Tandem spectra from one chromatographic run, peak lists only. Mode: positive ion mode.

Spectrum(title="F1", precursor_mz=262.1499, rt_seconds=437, data=[
    (46.0654,48),
    (56.0513,48),
    (60.0827,95),
    (70.0678,143),
    (71.0737,143),
    (73.0312,95),
    (80.9794,48),
    (83.9065,48),
    (84.0843,943),
    (85.0276,48),
    (86.0988,803),
    (87.0311,48),
    (98.0277,48),
    (98.9873,190),
    (102.0859,48),
    (103.0495,48),
    (141.0178,95),
    (142.0343,143),
    (158.9544,95),
    (166.9605,95),
    (184.9727,1000),
    (202.9893,95)
])

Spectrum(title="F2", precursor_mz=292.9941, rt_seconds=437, data=[
    (70.0725,333),
    (72.0808,333),
    (84.0843,333),
    (95.0548,333),
    (99.0419,333),
    (101.0619,333),
    (102.0547,333),
    (123.0469,333),
    (132.0738,667),
    (158.9827,333),
    (160.0442,333),
    (177.0021,1000),
    (178.0713,286),
    (179.0610,286),
    (179.8668,286),
    (180.0120,286),
    (181.1092,286),
    (184.9727,667),
    (204.1442,333),
    (229.1020,333),
    (247.0824,333),
    (251.9998,333)
])

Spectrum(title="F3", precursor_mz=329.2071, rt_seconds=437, data=[
    (60.0566,133),
    (70.0655,986),
    (98.9887,236),
    (100.0500,67),
    (112.0919,166),
    (114.1066,284),
    (115.0890,84),
    (116.0771,176),
    (127.0907,882),
    (130.1011,104),
    (140.0864,84),
    (152.0898,89),
    (155.0819,395),
    (158.0979,287),
    (175.1243,1000),
    (215.1210,382),
    (255.1507,336),
    (272.1792,93),
    (293.1862,84),
    (295.1459,129),
    (312.1794,221),
    (329.2086,685)
])

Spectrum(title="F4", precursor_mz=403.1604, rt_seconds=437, data=[
    (60.0588,263),
    (68.8999,132),
    (70.0678,1000),
    (72.0808,263),
    (75.0117,132),
    (81.0376,132),
    (97.0312,132),
    (98.9915,132),
    (110.0775,132),
    (112.0874,263),
    (114.1141,263),
    (116.0726,132),
    (123.0328,132),
    (127.0891,658),
    (134.0125,132),
    (136.0686,132),
    (175.1299,395),
    (185.1103,263),
    (247.9801,395),
    (270.1103,395),
    (312.1769,395),
    (329.2086,658)
])

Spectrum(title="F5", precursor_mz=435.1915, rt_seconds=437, data=[
    (70.0666,304),
    (72.0366,152),
    (76.0217,152),
    (86.1027,152),
    (96.0797,152),
    (102.0590,304),
    (112.0532,1000),
    (129.1060,152),
    (130.0530,152),
    (134.1622,152),
    (157.0835,304),
    (173.0272,152),
    (183.0796,152),
    (186.2037,152),
    (211.8520,152),
    (231.1060,152),
    (233.0628,152),
    (239.0720,152),
    (252.1559,152),
    (271.0882,152),
    (280.1476,152),
    (319.2059,304)
])

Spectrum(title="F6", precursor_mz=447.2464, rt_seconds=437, data=[
    (70.0666,600),
    (71.0891,200),
    (75.0495,200),
    (84.0804,200),
    (85.1041,600),
    (97.0298,200),
    (112.0532,1000),
    (121.0147,200),
    (149.0272,200),
    (155.0609,200),
    (156.0864,200),
    (157.0888,200),
    (158.0909,200),
    (162.8208,200),
    (170.0582,200),
    (175.1224,200),
    (209.1097,200),
    (213.0975,200),
    (247.2039,400),
    (302.1648,400),
    (430.2105,400),
    (447.2448,995)
])

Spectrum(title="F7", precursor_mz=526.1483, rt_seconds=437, data=[
    (58.9541,184),
    (64.8899,184),
    (70.0678,368),
    (78.9348,184),
    (85.0419,184),
    (110.0745,368),
    (138.0727,184),
    (152.0621,368),
    (170.0509,368),
    (211.0203,368),
    (219.0448,368),
    (235.0258,553),
    (265.0436,368),
    (273.2955,368),
    (297.0806,368),
    (305.0396,1000),
    (351.0949,368),
    (380.0668,553),
    (397.1035,553),
    (434.0727,368),
    (451.1198,553),
    (509.1153,368)
])

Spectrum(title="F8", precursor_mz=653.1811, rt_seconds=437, data=[
    (54.0163,80),
    (84.0714,80),
    (171.0824,239),
    (191.8826,80),
    (235.0452,159),
    (236.1863,80),
    (243.0475,159),
    (267.9964,80),
    (277.0418,80),
    (284.1678,80),
    (305.0273,80),
    (330.0813,80),
    (346.0545,80),
    (349.1305,80),
    (364.0711,80),
    (365.7812,80),
    (384.0720,80),
    (392.9945,80),
    (397.1091,80),
    (471.1241,159),
    (591.1796,1000),
    (635.3194,159)
])

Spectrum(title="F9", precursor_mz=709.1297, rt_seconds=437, data=[
    (136.0785,193),
    (141.9104,193),
    (190.9027,97),
    (204.1081,97),
    (243.1242,193),
    (259.2980,97),
    (269.1065,97),
    (270.7551,97),
    (274.1093,97),
    (285.1542,97),
    (320.0501,97),
    (330.1502,193),
    (332.0835,97),
    (346.0518,1000),
    (362.0734,193),
    (366.1926,97),
    (370.4541,97),
    (386.0576,483),
    (402.0393,97),
    (591.1796,193),
    (633.3514,290),
    (664.4955,193)
])

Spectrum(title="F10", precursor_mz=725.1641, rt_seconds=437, data=[
    (56.0503,53),
    (104.0563,53),
    (158.0962,53),
    (174.0435,53),
    (184.0773,1000),
    (291.1108,53),
    (298.0503,53),
    (346.0597,106),
    (362.0280,106),
    (362.1617,53),
    (378.0967,106),
    (386.0576,612),
    (408.2966,53),
    (415.0202,53),
    (431.1321,53),
    (500.7971,53),
    (513.0645,159),
    (535.2481,53),
    (539.8195,53),
    (555.5402,53),
    (597.8273,53),
    (709.0649,106)
])

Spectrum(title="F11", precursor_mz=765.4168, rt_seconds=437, data=[
    (184.0792,400),
    (194.8373,200),
    (202.1312,200),
    (226.1041,200),
    (260.1473,200),
    (285.1827,200),
    (295.1580,200),
    (296.1584,200),
    (313.1759,200),
    (330.7301,200),
    (345.1583,200),
    (366.1953,200),
    (384.1822,200),
    (386.0603,200),
    (402.0252,400),
    (485.7807,1000),
    (486.2795,400),
    (554.0638,400),
    (642.3632,400),
    (655.3472,400),
    (725.1760,400),
    (725.3653,400)
])

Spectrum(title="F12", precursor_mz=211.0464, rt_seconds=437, data=[
    (41.0415,428),
    (81.0426,428),
    (81.9357,500),
    (82.0694,500),
    (83.0385,428),
    (96.0824,500),
    (106.0961,500),
    (108.0521,500),
    (109.0800,500),
    (124.0935,500),
    (125.0912,500),
    (127.9731,428),
    (128.9176,428),
    (131.1001,428),
    (132.0318,428),
    (138.1338,428),
    (139.1349,428),
    (148.0800,428),
    (159.8148,500),
    (165.1188,1000),
    (184.0830,500),
    (193.1012,1000)
])

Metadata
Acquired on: ABI Sciex 6600 TripleTOF
Run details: run type: pooled QC; treatment: quality control; chromatography: Reversed phase; ACQUITY UPLC BEH Amide (100 x 2.1mm,1.7um); material: Breast cancer cells; sample source: MCF-7 cell
Dataset: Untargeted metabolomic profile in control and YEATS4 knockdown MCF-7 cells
